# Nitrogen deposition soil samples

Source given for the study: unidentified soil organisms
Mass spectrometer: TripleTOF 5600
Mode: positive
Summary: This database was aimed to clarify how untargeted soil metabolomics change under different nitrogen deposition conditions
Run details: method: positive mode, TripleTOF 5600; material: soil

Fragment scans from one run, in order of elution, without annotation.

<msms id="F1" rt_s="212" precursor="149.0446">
<mzs>61.012 65.039 71.027 73.047 75.025 77.040 84.960 93.035 102.971 115.000 133.012 149.041</mzs>
<intensities>7 23 6 10 13 11 5 18 10 83 100 18</intensities>
</msms>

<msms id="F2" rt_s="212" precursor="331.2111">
<mzs>80.975 84.961 98.983 101.950 149.023 331.212</mzs>
<intensities>5 4 21 4 10 100</intensities>
</msms>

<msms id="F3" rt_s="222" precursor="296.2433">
<mzs>45.037 46.068 77.039 87.048 89.061 95.049 133.087 149.021 151.098 177.116 195.124 251.190</mzs>
<intensities>8 100 3 6 11 5 11 3 6 4 4 28</intensities>
</msms>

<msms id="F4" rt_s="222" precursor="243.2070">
<mzs>46.069 55.057 67.055 70.942 84.960 111.974 119.089 135.119 155.036 181.117 198.144</mzs>
<intensities>100 6 10 4 4 22 23 39 21 17 12</intensities>
</msms>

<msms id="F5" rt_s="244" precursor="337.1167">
<mzs>59.051 93.071 99.041 131.047 135.044 155.063 186.042 186.052 214.038 229.060 291.143 294.048 319.114 319.141</mzs>
<intensities>8 4 6 7 10 8 26 6 18 100 7 11 26 7</intensities>
</msms>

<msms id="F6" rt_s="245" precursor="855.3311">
<mzs>145.025 147.045 177.053 221.081 248.129 251.091 265.156 345.133 345.155 397.129 441.205 533.262 565.204 565.226 617.265 679.265 679.295 709.297 837.320 837.340 837.381 855.332</mzs>
<intensities>14 9 73 72 16 49 12 35 16 7 51 63 18 20 9 20 100 5 8 16 5 14</intensities>
</msms>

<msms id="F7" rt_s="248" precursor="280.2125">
<mzs>46.069 55.057 57.074 58.075 65.040 91.058 94.041 121.029 122.032 149.023 150.027 150.050</mzs>
<intensities>33 4 9 5 12 5 4 6 8 100 99 4</intensities>
</msms>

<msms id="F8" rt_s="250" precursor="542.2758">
<mzs>135.081 173.099 181.102 183.075 183.114 199.114 203.077 211.108 229.119 243.099 245.112 253.112 261.119 279.120 291.080 299.124 425.224 461.254 471.232 489.232 507.234 542.281</mzs>
<intensities>16 21 33 23 29 29 19 36 71 89 18 16 35 19 15 59 54 63 39 20 71 100</intensities>
</msms>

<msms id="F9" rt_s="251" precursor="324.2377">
<mzs>46.068 72.937 84.965 115.073 149.023 159.109 324.236</mzs>
<intensities>100 9 5 8 59 23 9</intensities>
</msms>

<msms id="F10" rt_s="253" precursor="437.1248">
<mzs>101.059 133.061 147.041 437.120</mzs>
<intensities>5 16 17 100</intensities>
</msms>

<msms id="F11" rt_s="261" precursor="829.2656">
<mzs>147.041 177.051 221.079 251.092 295.089 319.081 349.091 367.121 397.121 397.134 423.113 427.129 539.150 569.170 569.203 591.179 665.225 811.245 811.279 812.228</mzs>
<intensities>45 25 26 13 8 17 7 9 38 9 5 30 100 70 9 23 18 75 39 3</intensities>
</msms>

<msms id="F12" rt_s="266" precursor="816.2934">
<mzs>147.044 177.054 221.081 319.096 367.113 397.114 397.133 539.156 569.166 781.220 781.255</mzs>
<intensities>31 14 30 22 20 4 8 100 5 17 69</intensities>
</msms>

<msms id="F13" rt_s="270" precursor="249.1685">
<mzs>43.022 43.031 45.036 65.042 72.938 84.960 87.044 91.057 93.073 95.087 101.952 105.072 116.064 129.067 133.100 142.073 145.012 185.097 231.083</mzs>
<intensities>11 8 7 5 12 16 100 6 14 14 9 10 13 3 3 7 7 8 13</intensities>
</msms>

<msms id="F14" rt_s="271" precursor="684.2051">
<mzs>73.046 147.059 207.032 221.087 266.996 281.049 341.022 355.068 355.080 400.985 400.999 429.062 429.091 667.508 684.202</mzs>
<intensities>8 6 11 18 4 12 67 21 7 9 7 5 80 3 100</intensities>
</msms>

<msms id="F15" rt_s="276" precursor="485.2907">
<mzs>86.097 101.062 123.080 151.109 189.127 269.200 381.156 439.272 467.256 485.287</mzs>
<intensities>6 19 21 8 17 40 48 26 100 95</intensities>
</msms>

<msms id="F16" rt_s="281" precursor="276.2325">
<mzs>67.056 77.038 79.055 81.071 91.055 93.070 95.087 105.070 107.086 117.073 119.086 121.100 133.101 135.116 145.100 147.119 149.134 175.151 199.147 241.192 259.207 276.229</mzs>
<intensities>22 33 58 55 66 100 30 53 48 22 43 49 25 58 26 40 38 24 23 32 81 51</intensities>
</msms>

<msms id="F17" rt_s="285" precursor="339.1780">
<mzs>60.085 69.034 77.037 79.054 81.039 91.057 99.043 105.069 111.043 113.062 121.064 147.060 269.180 294.056</mzs>
<intensities>10 18 4 8 12 8 9 100 9 5 10 26 21 30</intensities>
</msms>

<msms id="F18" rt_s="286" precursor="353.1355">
<mzs>84.958 121.104</mzs>
<intensities>28 100</intensities>
</msms>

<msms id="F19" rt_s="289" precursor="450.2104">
<mzs>131.050 137.061 149.020 151.111 153.053 162.066 165.064 189.052 210.071 248.171 249.093 281.081 285.113 313.104 315.190 331.114 369.231 387.121 415.236 450.206</mzs>
<intensities>4 4 4 18 6 12 4 6 3 7 3 100 9 22 8 6 4 6 24 21</intensities>
</msms>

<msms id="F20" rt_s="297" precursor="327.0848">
<mzs>79.058 80.977 81.072 93.071 95.051 98.985 109.100 137.089 152.069 153.073 168.062 181.012 194.030 215.030 233.035 251.046 265.050 281.054 293.045 294.048 312.056 327.085</mzs>
<intensities>4 4 4 4 4 58 7 4 4 7 11 25 6 10 21 12 24 8 8 6 4 100</intensities>
</msms>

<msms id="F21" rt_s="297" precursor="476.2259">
<mzs>119.090 137.059 147.043 161.060 177.056 179.074 215.071 233.087 257.059 261.184 295.097 307.093 321.118 339.129 357.131 441.190 476.231</mzs>
<intensities>5 19 19 28 14 33 41 6 3 7 4 100 22 46 12 33 14</intensities>
</msms>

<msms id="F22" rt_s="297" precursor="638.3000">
<mzs>69.034 87.042 155.070 173.081 241.102 241.122 259.115 259.129 277.129 327.153 345.149 345.166 363.163 431.190 449.198 517.223 535.240 603.280 621.284 638.292</mzs>
<intensities>55 5 100 44 22 12 10 12 13 14 67 10 15 69 27 23 62 25 83 71</intensities>
</msms>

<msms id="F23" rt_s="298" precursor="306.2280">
<mzs>46.067 70.076 79.053 88.076 99.039 122.083 132.099 214.213</mzs>
<intensities>46 11 36 71 20 15 63 100</intensities>
</msms>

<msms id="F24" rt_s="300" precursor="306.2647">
<mzs>45.037 57.073 58.071 74.062 86.058 88.076 100.078 109.067 132.102 162.113 214.214 258.242 306.262</mzs>
<intensities>4 3 2 3 5 19 2 2 4 6 39 21 100</intensities>
</msms>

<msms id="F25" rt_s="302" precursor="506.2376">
<mzs>119.053 135.080 148.056 179.064 207.067 239.140 337.106 369.129 435.230</mzs>
<intensities>5 21 41 36 65 28 58 100 28</intensities>
</msms>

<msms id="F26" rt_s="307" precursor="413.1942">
<mzs>395.115 413.188</mzs>
<intensities>4 100</intensities>
</msms>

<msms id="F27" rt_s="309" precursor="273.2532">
<mzs>46.067 67.054 79.052 84.957 95.085 109.106 175.143 211.175</mzs>
<intensities>100 35 25 35 46 10 13 55</intensities>
</msms>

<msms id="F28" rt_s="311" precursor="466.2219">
<mzs>80.050 105.068 121.067 147.065 239.087 250.181</mzs>
<intensities>100 9 13 8 11 22</intensities>
</msms>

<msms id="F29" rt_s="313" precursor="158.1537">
<mzs>41.041 46.030 57.071 102.092 158.152</mzs>
<intensities>36 38 35 77 100</intensities>
</msms>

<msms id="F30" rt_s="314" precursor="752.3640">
<mzs>69.036 155.065 241.113 345.142 752.360</mzs>
<intensities>4 2 16 14 100</intensities>
</msms>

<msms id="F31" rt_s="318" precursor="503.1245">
<mzs>95.088 185.122 264.195 274.088 359.126 360.122 361.117 370.128 372.118 388.118 388.133 399.118 403.143 416.118 431.133 431.158 443.100 457.322 467.304 467.328</mzs>
<intensities>4 10 33 30 23 10 10 7 32 59 10 11 18 16 100 7 7 4 11 30</intensities>
</msms>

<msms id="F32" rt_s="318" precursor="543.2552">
<mzs>85.065 86.093 101.064 107.082 125.092 137.060 149.099 163.146 276.084 317.137 373.194 409.165 451.146 485.212 507.311</mzs>
<intensities>7 4 4 4 4 5 9 15 6 100 30 16 16 26 9</intensities>
</msms>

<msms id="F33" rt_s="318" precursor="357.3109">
<mzs>46.067 67.058 79.056 91.055 93.066 95.088 97.071 109.100 121.099 125.104 133.101 135.079 135.114 135.130 143.083 151.111 241.200 259.210 276.230 277.209 294.240 294.254</mzs>
<intensities>15 7 7 7 7 11 7 16 12 6 16 6 12 9 6 9 27 12 6 99 100 17</intensities>
</msms>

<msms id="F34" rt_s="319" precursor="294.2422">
<mzs>55.055 67.055 79.055 81.070 83.049 85.065 91.054 93.070 95.084 105.070 107.086 109.102 119.084 121.103 125.094 133.100 135.119 137.092 151.110 259.204 277.217 294.246</mzs>
<intensities>53 58 59 81 32 33 67 76 40 52 49 50 47 28 50 47 40 38 33 39 100 91</intensities>
</msms>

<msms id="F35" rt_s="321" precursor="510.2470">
<mzs>91.054 107.049 121.063 131.085 133.066 145.066 163.076 163.086 169.101 177.100 179.072 181.085 193.085 222.070 229.117 251.094 269.118 343.146 413.127 475.216 475.278 493.202</mzs>
<intensities>12 85 18 12 29 100 72 10 10 21 11 51 39 16 16 32 18 55 16 12 23 24</intensities>
</msms>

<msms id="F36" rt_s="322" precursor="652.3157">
<mzs>69.035 155.069 173.074 187.095 240.093 241.105 259.111 278.243 291.155 336.256 345.131 345.144 345.165 377.178 431.193 431.218 517.217 517.229 549.254 617.368 635.276 652.309</mzs>
<intensities>36 100 10 35 12 32 25 9 17 9 14 17 21 15 32 16 23 29 36 25 58 65</intensities>
</msms>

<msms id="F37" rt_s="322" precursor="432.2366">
<mzs>46.067 69.035 69.045 91.058 93.071 105.071 121.066 222.067 281.083 313.105 387.172</mzs>
<intensities>7 8 4 12 5 100 48 11 23 18 20</intensities>
</msms>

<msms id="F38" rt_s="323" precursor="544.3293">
<mzs>72.085 119.089 181.101 215.075 270.146 375.012 410.154 491.345 509.243 509.322 526.305</mzs>
<intensities>19 48 29 64 90 21 44 72 49 49 100</intensities>
</msms>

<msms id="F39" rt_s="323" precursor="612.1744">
<mzs>73.049 147.068 149.020 193.049 221.086 222.087 223.077 237.075 268.989 281.043 283.045 331.177 334.228 341.080 355.069 356.072 357.070 365.216 385.085 429.118 577.145 577.182</mzs>
<intensities>11 16 10 59 23 10 15 44 13 11 40 9 31 13 66 34 87 10 60 32 100 20</intensities>
</msms>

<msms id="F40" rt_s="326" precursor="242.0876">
<mzs>56.966 71.957 77.040 84.957 91.051 93.071 94.012 98.974 105.074 110.976 121.063 140.988 153.036</mzs>
<intensities>10 6 40 12 87 100 25 55 37 21 89 31 16</intensities>
</msms>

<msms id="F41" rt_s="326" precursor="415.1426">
<mzs>69.036 93.072 96.957 105.071 105.077 121.062 129.055 135.079 137.059 153.007 175.028 176.991 202.982 281.016 281.077 313.115 349.041</mzs>
<intensities>11 4 18 16 14 67 21 5 11 28 12 9 16 15 23 100 46</intensities>
</msms>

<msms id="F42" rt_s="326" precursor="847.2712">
<mzs>185.010 245.070 409.161 410.183 415.217 425.119 425.137 460.210 461.100 461.182 461.223 811.277 811.301 811.320 847.274</mzs>
<intensities>4 4 100 4 5 8 15 4 97 3 7 6 5 4 16</intensities>
</msms>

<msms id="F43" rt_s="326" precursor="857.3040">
<mzs>425.124 471.131 811.293 857.306</mzs>
<intensities>17 100 15 5</intensities>
</msms>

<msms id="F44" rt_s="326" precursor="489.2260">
<mzs>105.071 119.050 121.065 249.114 369.169 489.228</mzs>
<intensities>100 15 4 12 4 8</intensities>
</msms>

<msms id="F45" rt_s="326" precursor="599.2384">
<mzs>98.973 105.071 124.991 144.028 166.038 185.013 204.054 213.069 226.068 245.037 257.033 286.095 305.071 346.122 376.256 377.090 393.085 406.149 406.654 425.131 426.129 497.147</mzs>
<intensities>5 55 7 13 27 10 5 12 52 8 23 100 9 82 5 11 9 98 25 37 8 31</intensities>
</msms>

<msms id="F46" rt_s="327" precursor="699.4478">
<mzs>105.068 121.061 121.099 170.118 259.211 260.209 276.225 277.214 277.238 278.221 294.241 295.242 296.230 312.252 313.253 387.186 388.182 409.148</mzs>
<intensities>6 3 4 4 6 5 6 45 7 47 85 100 38 47 26 9 4 10</intensities>
</msms>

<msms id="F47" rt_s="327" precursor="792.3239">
<mzs>105.071 106.074 121.065 122.069 147.065 267.123 268.126 269.129 286.098 346.125 370.175 387.181 388.184 389.187 404.208 405.211 406.152 406.212 406.655</mzs>
<intensities>44 16 15 5 5 13 9 4 6 6 3 70 100 68 18 28 10 18 3</intensities>
</msms>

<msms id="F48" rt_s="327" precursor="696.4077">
<mzs>105.066 147.115 156.107 177.129 275.195 292.226 293.210 310.214 310.236 409.159</mzs>
<intensities>3 4 4 5 25 100 7 6 46 9</intensities>
</msms>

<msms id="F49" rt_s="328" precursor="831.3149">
<mzs>155.067 325.043 325.087 409.161 445.107 445.130 469.140 555.168 573.177 675.249 795.300 795.328 795.360 831.317</mzs>
<intensities>6 17 44 61 20 66 10 5 17 18 23 13 33 100</intensities>
</msms>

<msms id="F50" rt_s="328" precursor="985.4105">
<mzs>147.076 226.067 286.095 346.126 406.153 406.652 599.220 599.245 599.266 599.719 599.742</mzs>
<intensities>3 4 15 35 100 20 17 27 3 5 8</intensities>
</msms>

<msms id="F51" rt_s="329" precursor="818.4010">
<mzs>105.071 267.121 281.104 387.178 432.236</mzs>
<intensities>12 5 3 36 100</intensities>
</msms>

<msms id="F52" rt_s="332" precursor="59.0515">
<mzs>41.041 42.015 43.021</mzs>
<intensities>4 13 100</intensities>
</msms>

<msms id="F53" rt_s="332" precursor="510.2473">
<mzs>105.072 107.049 119.049 133.063 136.075 145.065 147.080 163.074 181.088 193.094 263.140 283.137 287.118 297.111 311.131 325.137 343.152 357.188 411.211 439.277 457.278 493.212</mzs>
<intensities>29 86 25 100 30 84 19 89 48 24 18 36 19 37 20 38 34 27 23 18 55 66</intensities>
</msms>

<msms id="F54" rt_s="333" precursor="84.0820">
<mzs>41.041 42.037 43.057 43.062 57.936</mzs>
<intensities>27 100 12 4 3</intensities>
</msms>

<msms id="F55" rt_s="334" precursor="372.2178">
<mzs>45.039 46.068 60.083 73.047 89.061 93.069 95.049 98.983 98.990 105.069 205.162 268.003 327.012 356.064 356.092 357.063</mzs>
<intensities>11 18 28 38 12 4 16 8 16 13 23 100 55 69 15 12</intensities>
</msms>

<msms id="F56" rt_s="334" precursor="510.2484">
<mzs>95.047 105.069 107.050 119.049 121.064 133.061 133.074 144.058 145.067 163.076 171.082 181.092 189.088 193.090 216.085 245.118 251.105 307.133 325.143 475.198 493.217 510.244</mzs>
<intensities>10 39 51 20 22 36 15 12 49 84 15 44 23 18 19 21 8 12 47 72 51 100</intensities>
</msms>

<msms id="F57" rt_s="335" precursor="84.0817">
<mzs>41.042 42.037 43.057 53.005</mzs>
<intensities>22 100 5 4</intensities>
</msms>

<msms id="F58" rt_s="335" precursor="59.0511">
<mzs>41.043 42.012 42.016 42.890 43.021 59.052</mzs>
<intensities>7 3 8 3 100 12</intensities>
</msms>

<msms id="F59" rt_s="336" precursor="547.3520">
<mzs>86.099 197.133 211.103</mzs>
<intensities>100 50 17</intensities>
</msms>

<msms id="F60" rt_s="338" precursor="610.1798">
<mzs>73.050 147.068 221.082 266.999 281.051 281.074 332.224 355.067 489.047 610.183</mzs>
<intensities>13 5 27 36 43 4 4 94 11 100</intensities>
</msms>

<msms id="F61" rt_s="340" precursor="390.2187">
<mzs>80.049 101.059 107.049 121.068 129.055 133.058 133.069 147.082 155.067 163.073 173.084 373.187</mzs>
<intensities>5 8 24 9 12 6 24 9 31 12 36 100</intensities>
</msms>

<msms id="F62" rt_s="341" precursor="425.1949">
<mzs>57.074 107.052 203.084 231.083 248.085 259.078 263.120 275.058 277.078 291.100 293.087 323.126 425.189</mzs>
<intensities>10 8 16 17 4 9 9 14 6 69 32 100 60</intensities>
</msms>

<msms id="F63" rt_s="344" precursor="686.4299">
<mzs>120.084 274.274 275.273 276.133 318.298 338.210 375.190 432.083 522.304 522.337 641.393 668.390 669.400 686.422</mzs>
<intensities>10 14 4 2 6 6 9 7 10 4 11 9 26 100</intensities>
</msms>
